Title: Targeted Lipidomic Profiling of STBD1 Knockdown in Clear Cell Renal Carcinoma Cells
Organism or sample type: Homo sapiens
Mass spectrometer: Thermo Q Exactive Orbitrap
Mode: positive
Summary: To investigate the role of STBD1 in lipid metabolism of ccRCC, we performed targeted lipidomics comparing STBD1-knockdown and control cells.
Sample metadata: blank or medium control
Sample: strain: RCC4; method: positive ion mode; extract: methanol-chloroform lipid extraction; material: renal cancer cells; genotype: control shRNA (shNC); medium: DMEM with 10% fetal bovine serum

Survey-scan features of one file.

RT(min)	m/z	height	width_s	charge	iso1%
10.79	615.4966	1.5e5	8	1	26
10.79	579.6193	1.2e5	6	-	-
10.79	424.8969	2.0e4	6	-	-
10.81	720.5547	2.6e5	8	1	43
10.81	742.5365	6.1e4	8	-	-
10.84	798.6372	2.7e5	16	1	53
10.84	622.6618	6.7e4	15	-	-
10.84	721.5083	3.1e4	21	-	-
10.84	579.5360	2.9e4	7	-	-
10.84	628.4996	2.9e4	14	-	-
10.84	636.6770	2.2e4	8	-	-
10.87	804.6328	3.3e5	6	1	49
10.87	641.5120	1.3e5	8	1	50
10.87	782.6510	6.0e4	6	-	-
10.87	764.6420	4.5e4	11	-	-
10.87	298.2742	1.9e4	13	-	-
10.90	754.5753	3.9e5	11	1	46
10.90	760.6224	3.1e5	18	1	54
10.90	756.6354	1.7e5	6	1	44
10.90	820.6212	1.3e5	13	1	47
10.90	776.5578	9.0e4	10	1	51
10.90	1140.7202	6.4e4	5	-	-
10.90	819.2883	5.5e4	6	-	-
10.90	366.1398	4.3e4	6	-	-
10.90	474.2857	4.3e4	23	-	-
10.90	356.2793	2.0e4	73	-	-
10.90	1062.4870	1.9e4	14	-	-
10.90	502.3746	1.8e4	51	-	-
10.92	858.5220	2.4e5	11	1	42
10.92	840.6494	1.9e5	15	1	51
10.92	1492.1318	1.5e5	6	1	81
10.92	782.6043	1.4e5	11	1	42
10.92	1514.1152	1.3e5	5	1	87
10.92	794.5671	1.2e5	13	1	51
10.92	614.5495	1.0e5	8	-	-
10.92	1558.0795	1.0e5	6	1	97
10.92	1578.1450	9.6e4	8	1	78
10.92	926.5101	9.5e4	11	1	60
10.92	862.6305	8.8e4	10	1	43
10.92	1536.0974	8.8e4	8	1	99
10.92	677.6923	7.5e4	6	-	-
10.92	847.6906	7.5e4	8	1	67
10.92	852.5048	6.6e4	10	1	59
10.92	824.6542	5.4e4	23	-	-
10.92	852.5928	5.1e4	11	-	-
10.92	916.4812	4.9e4	10	1	53
10.92	846.6366	4.9e4	13	1	64
10.92	798.5989	4.5e4	10	-	-
10.92	784.5269	4.2e4	10	-	-
10.92	428.3853	4.1e4	37	-	-
10.92	623.6653	3.7e4	10	-	-
10.92	631.5671	3.5e4	11	-	-
10.92	920.4924	3.1e4	10	-	-
10.92	707.7981	2.6e4	6	-	-
10.92	799.5434	2.3e4	19	-	-
10.92	344.2282	2.2e4	64	-	-
10.92	292.2271	2.2e4	82	-	-
10.92	443.4211	2.2e4	8	-	-
10.92	576.4186	2.1e4	23	-	-
10.92	787.5300	2.0e4	6	-	-
10.92	471.4526	1.7e4	13	-	-
10.95	716.5595	2.0e5	10	1	38
10.95	563.4440	1.6e5	10	1	31
10.95	848.4929	1.0e5	10	1	30
10.95	787.6705	7.9e4	8	-	-
10.95	776.6190	7.0e4	26	1	58
10.95	665.5361	6.1e4	8	-	-
10.95	369.3518	6.0e4	8	-	-
10.95	665.5095	6.0e4	6	-	-
10.95	816.5505	5.4e4	14	1	55
10.95	875.5114	4.8e4	10	-	-
10.95	738.5419	4.7e4	15	-	-
10.95	830.5236	4.0e4	10	-	-
10.95	786.6385	3.8e4	21	-	-
10.95	249.1848	3.1e4	32	-	-
10.95	984.4671	3.0e4	8	-	-
10.95	910.4902	2.9e4	8	-	-
10.95	988.4793	2.5e4	10	-	-
10.95	623.5018	2.3e4	10	-	-
10.95	469.3934	2.0e4	49	-	-
10.97	1287.8303	3.2e5	6	1	79
10.97	632.6346	1.1e5	6	-	-
10.97	808.6676	1.0e5	8	-	-
10.97	1309.8131	9.0e4	8	-	-
10.97	812.7013	8.6e4	8	-	-
10.97	794.6875	8.1e4	6	-	-
10.97	761.6549	6.7e4	10	1	50
10.97	783.6368	5.2e4	6	-	-
10.97	994.4977	3.6e4	16	1	48
10.97	806.6061	3.5e4	8	-	-
10.97	535.5932	3.4e4	6	-	-
10.97	674.6561	2.8e4	41	-	-
10.97	612.5934	2.6e4	16	-	-
10.97	884.5373	2.1e4	11	-	-
10.97	225.1485	1.7e4	38	-	-
11.00	662.6068	1.5e5	7	-	-
11.00	806.8201	4.9e4	38	1	69
11.00	790.6566	3.1e4	8	-	-
11.00	825.6576	2.5e4	23	-	-
11.03	662.6933	5.6e4	12	1	58
